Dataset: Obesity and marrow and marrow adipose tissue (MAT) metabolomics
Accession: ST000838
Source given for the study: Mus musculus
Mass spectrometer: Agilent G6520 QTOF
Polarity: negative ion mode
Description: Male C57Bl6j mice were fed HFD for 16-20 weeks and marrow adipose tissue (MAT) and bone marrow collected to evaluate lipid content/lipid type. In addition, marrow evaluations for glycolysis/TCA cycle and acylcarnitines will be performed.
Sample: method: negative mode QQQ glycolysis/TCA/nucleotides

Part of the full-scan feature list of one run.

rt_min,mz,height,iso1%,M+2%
4.14,329.094,6.4e2,-,-
4.14,461.262,6.0e2,-,-
4.16,303.232,4.1e2,-,-
4.17,585.344,7.5e2,-,-
4.17,270.901,4.8e2,-,-
4.17,486.247,4.0e2,-,-
4.19,325.183,8.0e2,-,-
4.21,396.868,5.2e2,-,-
4.21,263.054,4.2e2,-,-
4.22,586.348,4.4e2,-,-
4.24,489.275,5.1e2,-,-
4.26,421.226,6.2e2,-,-
4.26,112.051,4.2e2,-,-
4.26,488.273,3.7e2,-,-
4.27,366.889,8.2e2,-,-
4.27,359.170,5.8e2,-,-
4.27,269.247,4.7e2,-,-
4.27,311.907,4.3e2,-,-
4.29,282.252,6.2e2,-,-
4.31,487.285,7.6e2,-,-
4.31,388.133,5.0e2,-,-
4.32,143.108,6.7e2,-,-
4.32,332.919,4.3e2,-,-
4.32,402.999,4.0e2,-,-
4.36,217.106,8.9e2,-,-
4.36,119.036,5.0e2,-,-
4.36,503.268,4.6e2,-,-
4.36,501.265,4.6e2,-,-
4.37,402.993,4.7e2,-,-
4.37,470.258,4.6e2,-,-
4.37,172.839,4.5e2,-,-
4.41,330.976,4.7e2,-,-
4.42,356.995,5.5e2,-,-
4.42,173.958,4.3e2,-,-
4.42,365.892,3.7e2,-,-
4.44,327.019,7.0e2,-,-
4.46,311.170,5.6e2,-,-
4.46,332.915,4.7e2,-,-
4.46,130.087,4.1e2,-,-
4.47,289.910,5.7e2,-,-
4.47,198.956,5.5e2,-,-
4.47,290.906,5.1e2,-,-
4.49,277.144,4.1e2,-,-
4.51,168.990,9.1e2,-,-
4.52,275.115,6.7e2,-,-
4.52,257.931,6.3e2,-,-
4.52,461.260,5.1e2,-,-
4.52,171.102,4.2e2,-,-
4.56,325.182,5.4e2,-,-
4.56,370.872,5.2e2,-,-
4.56,285.106,4.5e2,-,-
4.59,136.892,8.1e2,-,-
4.59,229.110,7.7e2,-,-
4.59,501.264,4.7e2,-,-
4.59,130.992,3.9e2,-,-
4.61,209.934,6.8e2,-,-
4.61,311.906,5.2e2,-,-
4.61,208.069,4.6e2,-,-
4.62,285.101,5.5e2,-,-
4.62,486.253,5.2e2,-,-
4.66,263.054,4.1e2,-,-
4.67,215.094,5.4e2,-,-
4.67,198.953,5.1e2,-,-
4.67,177.040,4.7e2,-,-
4.67,331.095,4.4e2,-,-
4.67,337.898,4.2e2,-,-
4.69,215.035,4.4e2,-,-
4.71,168.991,6.7e2,-,-
4.71,325.182,6.6e2,-,-
4.71,261.061,6.1e2,-,-
4.71,275.110,5.9e2,-,-
4.71,130.088,5.3e2,-,-
4.71,388.133,4.9e2,-,-
4.72,270.899,6.0e2,-,-
4.72,250.036,4.0e2,-,-
4.74,112.051,4.5e2,-,-
4.75,208.073,5.0e2,-,-
4.77,270.902,4.5e2,-,-
4.77,341.031,4.4e2,-,-
4.79,487.280,7.9e2,-,-
4.79,199.805,7.5e2,-,-
4.79,282.253,4.7e2,-,-
4.82,396.868,5.0e2,-,-
4.82,265.147,4.7e2,-,-
4.84,356.994,4.0e2,-,-
4.85,274.053,7.4e2,-,-
4.85,259.927,4.5e2,-,-
4.87,365.890,7.1e2,-,-
4.87,388.134,4.7e2,-,-
4.87,155.865,3.9e2,-,-
4.89,174.956,5.3e2,-,-
4.90,153.869,4.8e2,-,-
4.90,621.321,4.4e2,-,-
4.90,130.993,3.9e2,-,-
4.92,329.093,6.4e2,-,-
4.94,396.862,6.7e2,-,-
4.94,311.904,4.9e2,-,-
4.94,119.032,4.6e2,-,-
4.97,421.226,5.9e2,-,-
4.97,290.905,5.0e2,-,-
